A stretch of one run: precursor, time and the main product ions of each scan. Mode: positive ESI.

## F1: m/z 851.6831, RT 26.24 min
783.6610 <55>; 724.5570 <81>; 668.6511 <22>; 600.7270 <16>; 600.3880 <53>
599.9080 <13>; 578.5751 <29>; 511.2600 <23>; 478.4781 <22>; 368.4370 <14>
299.7501 <12>; 285.2690 <12>; 281.9841 <19>; 185.1441 <16>; 184.1550 <100>
183.8420 <30>; 146.8771 <14>; 86.0540 <29>

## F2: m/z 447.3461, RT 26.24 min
430.3391 <9>; 361.8181 <30>; 361.2150 <15>; 360.8651 <13>; 360.0181 <14>
328.0641 <7>; 227.0001 <8>; 170.9340 <13>; 166.9730 <22>; 165.0460 <7>
149.8761 <36>; 148.9530 <100>; 123.1550 <7>; 99.0140 <18>; 91.0010 <16>
85.0800 <28>; 72.9851 <12>; 71.1040 <20>

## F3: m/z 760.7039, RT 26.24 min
578.5670 <5>; 505.3940 <4>; 497.3930 <8>; 496.3910 <5>; 479.3850 <3>
186.0360 <7>; 183.9680 <100>; 126.8990 <3>; 125.9350 <13>; 104.9280 <5>
99.0420 <7>; 97.0290 <3>

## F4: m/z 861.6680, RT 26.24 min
578.4841 <9>; 577.4451 <4>; 547.9480 <7>; 547.0680 <8>; 502.3150 <3>
322.0510 <3>; 284.8890 <7>; 284.0131 <16>; 283.1381 <4>; 269.0210 <7>
267.9720 <19>; 185.0611 <10>; 183.9890 <89>; 124.9410 <4>; 88.0340 <15>
87.0510 <100>; 86.1160 <10>

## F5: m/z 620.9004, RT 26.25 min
562.9020 <24>; 539.9220 <100>; 526.9821 <43>; 512.9810 <35>; 497.9130 <88>
485.8051 <28>; 471.1211 <56>; 470.7540 <60>; 468.4151 <39>; 455.9801 <48>
441.4961 <25>; 428.9340 <39>; 427.7601 <33>; 384.7671 <28>; 310.1430 <38>
240.1230 <57>; 239.0990 <32>; 133.0151 <77>

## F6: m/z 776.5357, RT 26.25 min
717.5701 <27>; 593.5830 <58>; 592.7140 <7>; 571.9001 <10>; 571.5450 <21>
504.3170 <12>; 479.3770 <11>; 478.3650 <24>; 390.3550 <23>; 387.3141 <75>
185.1050 <6>; 184.0990 <100>; 146.9720 <43>; 121.1291 <8>; 97.1030 <7>
95.1250 <8>; 86.0900 <25>; 81.0400 <7>

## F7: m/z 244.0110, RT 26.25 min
216.0900 <6>; 162.0471 <5>; 159.9500 <17>; 158.0301 <7>; 141.1860 <6>
132.0040 <4>; 116.8730 <4>; 114.0811 <3>; 111.9461 <5>; 83.0141 <100>
72.9980 <24>; 54.9670 <61>

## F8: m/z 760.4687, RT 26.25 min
577.6000 <47>; 522.4200 <12>; 504.4150 <46>; 496.3700 <100>; 478.4110 <43>
445.2701 <5>; 419.2370 <4>; 313.2831 <7>; 300.7800 <24>; 300.1110 <52>
186.0390 <12>; 127.9350 <36>; 126.9410 <27>; 125.9640 <83>; 106.9190 <27>
104.8890 <20>; 87.8700 <74>; 86.9130 <58>

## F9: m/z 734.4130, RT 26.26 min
551.6071 <5>; 496.3510 <11>; 478.3701 <8>; 183.8750 <100>; 183.1970 <8>

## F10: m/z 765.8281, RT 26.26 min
624.5901 <4>; 188.0900 <6>; 187.0910 <24>; 186.0331 <80>; 185.1080 <60>
184.0311 <100>; 124.9570 <3>; 102.1131 <3>; 87.1100 <4>

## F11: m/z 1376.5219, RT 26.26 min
800.0970 <12>; 757.9551 <15>; 676.2110 <40>; 675.9100 <77>; 675.4821 <17>
675.0630 <24>; 649.4291 <13>; 648.8640 <64>; 648.0540 <20>; 616.8680 <100>
616.0820 <11>; 607.9200 <14>; 589.8570 <18>; 588.9020 <30>; 574.7921 <19>
546.8901 <12>; 532.7900 <16>; 462.7610 <11>

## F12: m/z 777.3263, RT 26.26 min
762.5090 <15>; 720.5291 <54>; 719.4460 <9>; 638.6310 <17>; 608.9951 <10>
596.5990 <99>; 595.3851 <10>; 574.4970 <9>; 517.0030 <18>; 504.3060 <20>
478.4410 <29>; 428.8140 <10>; 301.1680 <16>; 184.9220 <10>; 184.0390 <100>
146.8901 <18>; 85.9860 <31>; 68.9801 <12>

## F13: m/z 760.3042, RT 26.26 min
185.9120 <45>; 184.9910 <100>

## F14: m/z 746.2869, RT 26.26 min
623.4720 <9>; 287.3140 <19>; 286.3170 <12>; 186.0551 <8>; 185.0921 <22>
184.0730 <100>; 146.9660 <4>; 86.0700 <5>

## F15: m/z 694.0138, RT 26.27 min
634.7780 <12>; 584.9791 <26>; 553.0100 <100>; 552.5580 <11>; 526.0270 <14>
524.8260 <13>; 511.8110 <20>; 511.1320 <15>; 510.7581 <12>; 487.6770 <9>
485.0221 <14>; 468.7010 <21>; 442.4180 <10>; 427.0210 <25>; 426.5240 <9>
399.4620 <15>; 384.7950 <23>; 356.8061 <9>

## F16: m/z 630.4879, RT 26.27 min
612.5521 <100>; 584.4391 <16>; 558.3560 <15>; 533.3541 <20>; 528.3290 <20>
506.5720 <15>; 342.2600 <22>; 341.2820 <29>; 337.2661 <18>; 224.9811 <20>
221.1890 <20>; 165.0760 <30>; 135.0570 <13>; 123.1450 <14>; 109.1380 <17>
93.1270 <15>; 71.0740 <20>; 68.9681 <19>

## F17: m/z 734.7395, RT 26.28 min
551.5850 <4>; 496.3930 <9>; 478.4311 <7>; 183.8270 <100>; 182.9850 <6>

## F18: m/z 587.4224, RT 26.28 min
523.5610 <6>; 475.3220 <72>; 419.2980 <100>; 418.8800 <4>; 363.0720 <9>
84.9990 <4>; 71.0650 <4>

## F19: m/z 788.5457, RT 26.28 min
187.0211 <3>; 186.0831 <21>; 185.0410 <32>; 184.0470 <100>; 86.0510 <7>

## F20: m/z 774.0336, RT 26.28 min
714.0151 <7>; 576.8280 <5>; 550.9700 <8>; 512.9150 <6>; 509.0170 <17>
466.9390 <11>; 439.8710 <6>; 424.8210 <12>; 382.8380 <9>; 355.2000 <10>
314.2980 <8>; 299.0400 <6>; 240.0711 <6>; 239.0490 <9>; 185.9680 <5>
185.0730 <18>; 184.1001 <100>; 86.0800 <7>

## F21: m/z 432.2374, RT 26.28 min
362.0850 <4>; 281.1830 <4>; 177.0321 <3>; 167.1490 <6>; 146.9830 <3>
135.1090 <35>; 129.0780 <5>; 119.1001 <100>; 107.0601 <4>

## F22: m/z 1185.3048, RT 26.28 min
1107.5410 <19>; 800.0261 <20>; 724.5140 <20>; 723.2560 <19>; 635.0641 <24>
600.6170 <19>; 599.6071 <67>; 577.6900 <29>; 573.5441 <26>; 571.2710 <39>
505.3151 <32>; 504.3560 <48>; 502.4441 <26>; 479.4280 <22>; 478.4101 <53>
364.9630 <27>; 146.9810 <39>; 86.0851 <100>

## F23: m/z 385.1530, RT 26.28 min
331.0300 <17>; 301.0760 <29>; 299.1121 <12>; 298.1940 <13>; 297.0060 <23>
241.0011 <37>; 240.1430 <11>; 239.1040 <31>; 227.0491 <100>; 226.0121 <29>
225.0990 <52>; 223.0800 <39>; 222.1730 <13>; 220.9931 <26>; 167.0350 <31>
149.0101 <27>; 91.0430 <19>; 73.0261 <12>

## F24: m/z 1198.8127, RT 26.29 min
1095.4030 <14>; 783.6130 <11>; 782.7840 <16>; 600.8050 <14>; 600.4150 <13>
599.4501 <41>; 597.1430 <18>; 588.6700 <27>; 578.5290 <13>; 577.6110 <14>
573.2890 <12>; 505.4061 <22>; 504.3441 <100>; 479.4950 <15>; 478.3120 <34>
183.9971 <14>; 146.9251 <35>; 86.0770 <37>

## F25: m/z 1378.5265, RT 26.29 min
784.4191 <16>; 677.9450 <100>; 677.0020 <83>; 675.9960 <63>; 668.9530 <16>
650.8150 <85>; 649.8710 <52>; 649.1161 <17>; 631.8961 <18>; 619.1570 <28>
618.8101 <43>; 616.7830 <17>; 591.7850 <17>; 591.1271 <17>; 590.7930 <18>
563.7260 <16>; 534.7910 <21>; 464.7640 <16>

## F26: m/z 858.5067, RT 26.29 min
799.6570 <10>; 675.5651 <100>; 577.5230 <15>; 504.3550 <63>; 478.4380 <22>
478.0970 <9>; 337.9390 <14>; 320.0331 <8>; 308.9331 <11>; 308.2111 <10>
283.9930 <27>; 282.0471 <11>; 281.7410 <9>; 184.1331 <85>; 146.9160 <20>
125.0101 <11>; 104.0871 <21>; 86.0551 <29>

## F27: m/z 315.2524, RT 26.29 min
226.0970 <27>; 225.1140 <15>; 203.1501 <74>; 185.0250 <20>; 149.0660 <33>
139.1080 <100>; 121.1610 <48>; 111.1511 <10>; 97.0460 <16>; 95.0871 <13>
93.0190 <17>; 92.1000 <22>; 91.0500 <36>; 81.0251 <24>; 71.0771 <35>
68.9991 <16>; 56.8890 <28>; 54.9241 <28>

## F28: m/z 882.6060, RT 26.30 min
699.3650 <3>; 629.6960 <4>; 605.6411 <21>; 602.3280 <3>; 579.6210 <3>
305.9440 <100>; 289.8550 <3>; 284.0701 <5>; 247.0320 <3>; 246.7220 <3>
184.0600 <14>; 104.1120 <14>; 86.0290 <3>

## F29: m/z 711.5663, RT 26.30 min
577.1050 <4>; 572.6140 <100>; 571.5200 <11>; 570.6310 <12>; 566.5360 <3>
508.8300 <5>; 466.7450 <3>; 424.8940 <6>; 399.0091 <4>; 382.8040 <7>
184.0970 <9>; 162.9830 <3>; 83.1001 <4>; 81.1131 <3>

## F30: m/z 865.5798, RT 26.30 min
819.5170 <23>; 605.9321 <17>; 605.5621 <100>; 555.1760 <33>; 554.2260 <22>
505.3890 <33>; 504.4010 <38>; 499.3390 <41>; 498.1090 <17>; 480.5000 <27>
479.2410 <31>; 478.3560 <25>; 288.0620 <42>; 286.8161 <15>; 243.9321 <58>
185.1120 <17>; 183.9930 <56>; 86.0070 <20>

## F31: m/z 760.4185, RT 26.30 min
577.5850 <46>; 522.3780 <15>; 504.3940 <42>; 496.3990 <90>; 478.4380 <43>
445.3080 <5>; 313.3740 <7>; 300.3220 <3>; 299.8730 <6>; 185.9750 <12>
182.8460 <41>; 128.0040 <33>; 120.8480 <4>; 120.0470 <4>; 119.1251 <3>
106.8490 <27>; 104.8490 <17>; 86.9370 <100>

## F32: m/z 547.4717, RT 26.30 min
491.4011 <56>; 305.2010 <24>; 283.1711 <19>; 263.2570 <37>; 211.1820 <25>
184.0040 <51>; 135.0510 <30>; 123.1511 <29>; 121.0360 <47>; 111.0781 <32>
109.1131 <100>; 107.1450 <27>; 94.9921 <95>; 85.0940 <27>; 81.0160 <58>
70.9970 <23>; 69.0921 <39>; 67.0411 <44>

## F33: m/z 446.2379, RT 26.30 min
359.9940 <85>; 359.0300 <19>; 342.1070 <18>; 325.9470 <5>; 224.9790 <7>
205.1201 <11>; 204.0301 <18>; 203.0560 <24>; 166.9940 <12>; 162.9660 <10>
150.0430 <6>; 149.0520 <17>; 140.1210 <5>; 99.0591 <100>; 92.1110 <6>
91.0210 <18>; 74.0021 <7>; 73.0390 <22>

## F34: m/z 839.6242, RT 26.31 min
186.0800 <20>; 185.0370 <35>; 184.0141 <100>; 125.0780 <4>; 86.0250 <11>

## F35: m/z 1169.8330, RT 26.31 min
817.5810 <20>; 578.5510 <14>; 577.5900 <13>; 523.2740 <18>; 505.4230 <46>
504.3460 <100>; 498.1081 <10>; 497.3060 <26>; 479.4010 <26>; 478.3750 <81>
323.9590 <10>; 198.1021 <19>; 185.0680 <11>; 184.0200 <95>; 163.0140 <11>
125.0861 <11>; 104.0611 <21>; 86.0731 <61>

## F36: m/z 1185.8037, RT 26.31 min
1083.9930 <23>; 811.2790 <17>; 782.9970 <25>; 600.4670 <22>; 597.3431 <25>
571.4380 <15>; 505.2140 <29>; 504.4371 <100>; 491.7240 <24>; 480.5730 <18>
478.4671 <54>; 475.3071 <24>; 443.0580 <19>; 376.3350 <20>; 364.9470 <20>
184.1530 <20>; 154.9731 <19>; 86.9250 <21>

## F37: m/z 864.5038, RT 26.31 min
818.7040 <21>; 554.3650 <47>; 505.3950 <67>; 504.4081 <100>; 498.3280 <38>
497.9020 <13>; 497.2751 <13>; 479.2270 <14>; 478.3361 <75>; 287.9910 <37>
286.9131 <25>; 283.9870 <25>; 243.9351 <43>; 242.8651 <21>; 185.0010 <17>
184.0060 <100>; 103.9990 <15>; 86.0850 <42>

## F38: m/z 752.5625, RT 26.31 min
183.9320 <100>

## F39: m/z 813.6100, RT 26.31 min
186.0370 <22>; 185.0251 <35>; 183.9720 <100>; 125.0390 <3>

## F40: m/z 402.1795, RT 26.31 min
314.0490 <17>; 300.0500 <41>; 298.9620 <15>; 296.2110 <83>; 295.1270 <20>
239.9870 <64>; 239.0240 <43>; 226.0270 <100>; 225.0961 <89>; 222.0640 <53>
220.9840 <35>; 171.1400 <18>; 167.9881 <14>; 167.0901 <24>; 149.0270 <24>
100.0090 <19>; 98.9920 <52>; 73.0020 <17>

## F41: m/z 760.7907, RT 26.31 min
577.5350 <17>; 522.4460 <8>; 504.4210 <25>; 496.4370 <50>; 478.3790 <25>
185.9730 <5>; 182.9500 <40>; 128.0740 <22>; 126.1330 <7>; 107.1320 <11>
101.9840 <4>; 99.1000 <18>; 97.0720 <9>; 91.8760 <7>; 88.8990 <100>

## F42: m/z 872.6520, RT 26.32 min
705.1100 <3>; 549.3370 <4>; 283.9581 <5>; 283.1511 <3>; 264.2730 <26>
254.2701 <4>; 252.0680 <4>; 237.0750 <5>; 185.0110 <8>; 184.0811 <100>
125.0461 <5>; 87.1040 <3>

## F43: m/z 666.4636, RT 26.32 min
611.1891 <4>; 610.5450 <75>; 610.1071 <13>; 609.4880 <11>; 609.1750 <7>
608.6450 <4>; 554.3890 <100>; 553.3800 <73>; 552.3420 <7>; 542.7210 <8>
498.3040 <37>; 497.3290 <46>; 496.3470 <6>; 441.4001 <6>; 311.2721 <5>
184.0050 <11>

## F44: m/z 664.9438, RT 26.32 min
622.8311 <69>; 609.4540 <49>; 553.3121 <75>; 552.3010 <17>; 541.3331 <27>
540.9270 <100>; 514.0020 <28>; 513.3450 <28>; 498.9170 <17>; 497.5560 <20>
485.9431 <30>; 471.6631 <28>; 456.7681 <38>; 443.9130 <19>; 429.8540 <56>
428.6951 <18>; 414.9290 <52>; 132.9950 <17>

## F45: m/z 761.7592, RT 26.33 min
186.1930 <10>; 184.9960 <100>; 184.0120 <37>

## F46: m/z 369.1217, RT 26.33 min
357.8470 <22>; 356.1460 <28>; 301.9980 <17>; 285.8860 <100>; 284.9481 <37>
269.9030 <17>; 150.9280 <16>; 149.0290 <17>; 148.1001 <18>; 147.0500 <22>
130.0690 <18>; 129.0220 <50>; 112.0440 <22>; 110.9891 <56>; 101.0280 <32>
91.0011 <64>; 73.9920 <17>; 72.9770 <60>

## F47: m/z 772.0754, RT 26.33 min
724.5540 <5>; 723.5461 <7>; 600.4951 <5>; 599.5891 <12>; 578.6840 <5>
577.5960 <4>; 505.3640 <4>; 504.3221 <10>; 478.4110 <4>; 312.3050 <6>
221.1190 <4>; 184.8490 <3>; 184.0491 <100>; 146.9520 <11>; 125.0300 <3>
86.0900 <11>

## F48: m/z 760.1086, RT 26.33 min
496.3730 <3>; 183.9290 <100>

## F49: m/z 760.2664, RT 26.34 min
184.7790 <100>; 184.0490 <35>

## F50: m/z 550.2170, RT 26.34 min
497.1841 <100>; 496.2620 <27>; 468.7130 <16>; 441.2461 <35>; 440.3210 <20>
426.7320 <41>; 372.1460 <18>; 356.7941 <35>; 301.1470 <19>; 242.1090 <26>
241.1190 <33>; 240.1710 <27>; 238.9500 <37>; 227.1710 <18>; 226.0651 <16>
223.2041 <17>; 221.9340 <13>; 221.0650 <31>

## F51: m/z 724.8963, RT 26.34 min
600.5811 <71>; 599.5090 <7>; 578.5020 <90>; 577.4551 <11>; 364.1950 <33>
361.2890 <60>; 184.0210 <7>; 175.0320 <8>; 146.8981 <100>; 133.1060 <11>
129.1710 <7>; 120.9010 <7>; 109.0720 <10>; 97.0680 <7>; 95.0610 <11>
81.0290 <12>; 68.9520 <8>; 66.9261 <7>

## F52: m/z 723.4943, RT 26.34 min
600.6090 <92>; 599.6591 <5>; 578.5571 <47>; 364.2380 <13>; 361.2570 <24>
266.2850 <7>; 203.0771 <6>; 147.9630 <6>; 146.9191 <100>; 121.1470 <5>
119.1100 <4>; 109.0500 <6>; 95.1301 <10>; 91.0360 <4>; 83.0851 <4>
81.0780 <6>; 69.0750 <4>

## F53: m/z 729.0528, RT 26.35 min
605.9860 <11>; 588.5340 <9>; 549.8311 <9>; 505.4550 <11>; 461.9240 <11>
421.9621 <8>; 402.2210 <12>; 397.8321 <9>; 359.2770 <10>; 254.9050 <7>
240.0881 <13>; 200.8230 <6>; 189.0191 <18>; 184.0781 <100>; 166.8941 <14>
124.8650 <9>; 121.0270 <8>; 109.1060 <9>

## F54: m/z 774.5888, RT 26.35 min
650.6480 <23>; 650.2480 <4>; 385.2881 <7>; 198.0880 <66>; 186.0000 <10>
185.0941 <19>; 184.0231 <100>; 146.9950 <12>; 139.0230 <4>

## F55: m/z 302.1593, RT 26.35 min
249.2160 <4>; 213.1881 <9>; 141.0911 <5>; 123.0480 <4>; 107.1440 <3>
105.0730 <3>; 102.1170 <13>; 99.0610 <100>; 93.0091 <4>; 85.0730 <5>
71.0781 <7>; 57.0510 <10>; 54.9080 <9>

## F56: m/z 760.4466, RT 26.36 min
577.5250 <8>; 504.4040 <8>; 496.4030 <17>; 478.3401 <8>; 183.7960 <100>
183.1970 <38>; 127.9660 <8>; 126.8780 <6>; 100.0550 <13>; 87.9200 <18>
86.9110 <20>

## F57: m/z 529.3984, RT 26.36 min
511.4530 <15>; 184.0101 <100>; 104.1021 <68>; 102.0480 <7>

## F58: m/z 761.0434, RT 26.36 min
186.0811 <11>; 185.0491 <29>; 184.0910 <100>; 86.1060 <7>

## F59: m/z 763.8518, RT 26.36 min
187.0730 <10>; 185.9740 <75>; 184.9750 <100>; 184.0310 <86>

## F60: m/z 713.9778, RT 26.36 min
577.0131 <79>; 571.4880 <19>; 562.8100 <40>; 512.8391 <33>; 508.8660 <55>
481.8741 <48>; 477.4201 <17>; 467.0271 <30>; 466.6650 <23>; 440.2310 <16>
439.7900 <18>; 424.7770 <100>; 383.0800 <15>; 382.6700 <74>; 362.2040 <15>
354.9821 <20>; 184.0780 <65>; 123.1400 <14>

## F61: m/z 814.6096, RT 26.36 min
187.0231 <10>; 186.0661 <42>; 185.0981 <49>; 184.0950 <100>; 124.9920 <4>
86.1050 <9>

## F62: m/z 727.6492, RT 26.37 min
586.5590 <100>; 585.7180 <7>; 331.2250 <4>; 330.1430 <5>; 203.1331 <3>
184.0760 <6>; 86.0130 <6>; 75.0390 <3>; 72.0441 <4>; 70.9991 <29>

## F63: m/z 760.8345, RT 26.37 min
577.5751 <11>; 522.4771 <5>; 504.3770 <24>; 496.3810 <50>; 478.4330 <24>
185.9520 <6>; 183.1410 <99>; 126.9880 <28>; 120.0080 <4>; 119.1410 <4>
105.8460 <12>; 104.8460 <6>; 101.9650 <4>; 98.1050 <38>; 97.1010 <7>
94.0390 <21>; 88.8950 <100>; 88.0310 <49>

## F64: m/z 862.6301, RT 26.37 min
552.3441 <11>; 504.3370 <16>; 496.3340 <7>; 478.3110 <11>; 285.9170 <7>
282.0350 <5>; 241.9810 <14>; 184.0891 <100>; 124.9380 <3>; 86.0140 <14>

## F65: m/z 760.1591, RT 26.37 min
760.1481 <5>; 577.5961 <32>; 522.4140 <8>; 504.3890 <37>; 496.4171 <73>
478.3340 <35>; 445.2531 <4>; 419.2860 <5>; 300.3400 <3>; 185.8660 <12>
101.0841 <7>; 100.1130 <10>; 94.8980 <4>; 93.9930 <5>; 86.9670 <100>
72.9500 <5>

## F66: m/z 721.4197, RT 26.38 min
613.5410 <11>; 598.9020 <23>; 598.5430 <55>; 434.1450 <10>; 403.0160 <10>
388.3440 <11>; 364.2020 <10>; 359.1350 <9>; 307.3150 <9>; 291.0710 <11>
273.0660 <14>; 263.1740 <10>; 186.1410 <37>; 185.1430 <84>; 183.9641 <100>
147.0481 <38>; 139.0640 <11>; 68.9581 <13>

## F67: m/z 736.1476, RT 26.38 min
554.7761 <3>; 210.2121 <4>; 186.0430 <22>; 185.0300 <28>; 184.0200 <100>

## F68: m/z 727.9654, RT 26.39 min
586.6140 <100>; 585.5720 <37>; 582.8940 <10>; 539.0140 <15>; 536.7740 <8>
460.8150 <8>; 407.2271 <9>; 337.2550 <10>; 300.2150 <9>; 289.2500 <10>
286.2360 <10>; 242.9910 <9>; 183.9621 <45>; 113.0130 <8>; 107.0780 <9>
78.9820 <13>; 72.0361 <8>; 70.9790 <31>

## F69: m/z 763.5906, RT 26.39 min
187.0380 <10>; 185.9900 <78>; 185.0950 <100>

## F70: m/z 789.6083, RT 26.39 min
789.6130 <3>; 504.3420 <6>; 187.1570 <3>; 186.0741 <24>; 185.0771 <34>
184.0271 <100>; 86.1080 <8>

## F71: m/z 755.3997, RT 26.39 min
570.6100 <4>; 186.0660 <12>; 185.0860 <28>; 184.0831 <100>; 86.0861 <4>

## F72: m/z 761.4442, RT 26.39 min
185.0540 <44>; 184.0800 <100>; 182.8460 <3>; 86.9920 <8>

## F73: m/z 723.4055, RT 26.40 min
600.1541 <4>; 599.5430 <100>; 577.5830 <64>; 467.3420 <4>; 265.1690 <4>
146.9510 <98>; 97.1320 <3>; 95.1320 <5>; 83.0561 <4>; 81.0870 <4>
71.0381 <4>; 69.0091 <3>

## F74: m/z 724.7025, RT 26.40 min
600.5490 <100>; 599.6021 <9>; 578.5710 <47>; 364.2480 <38>; 361.2960 <62>
266.2000 <13>; 203.0401 <8>; 160.9890 <5>; 147.9441 <7>; 146.8831 <87>
133.1370 <8>; 121.1220 <7>; 119.0950 <11>; 107.1030 <7>; 97.0931 <7>
95.1101 <16>; 93.0260 <6>; 81.0130 <13>

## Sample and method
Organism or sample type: Homo sapiens
Acquired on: Orbitrap Eclipse
Preparation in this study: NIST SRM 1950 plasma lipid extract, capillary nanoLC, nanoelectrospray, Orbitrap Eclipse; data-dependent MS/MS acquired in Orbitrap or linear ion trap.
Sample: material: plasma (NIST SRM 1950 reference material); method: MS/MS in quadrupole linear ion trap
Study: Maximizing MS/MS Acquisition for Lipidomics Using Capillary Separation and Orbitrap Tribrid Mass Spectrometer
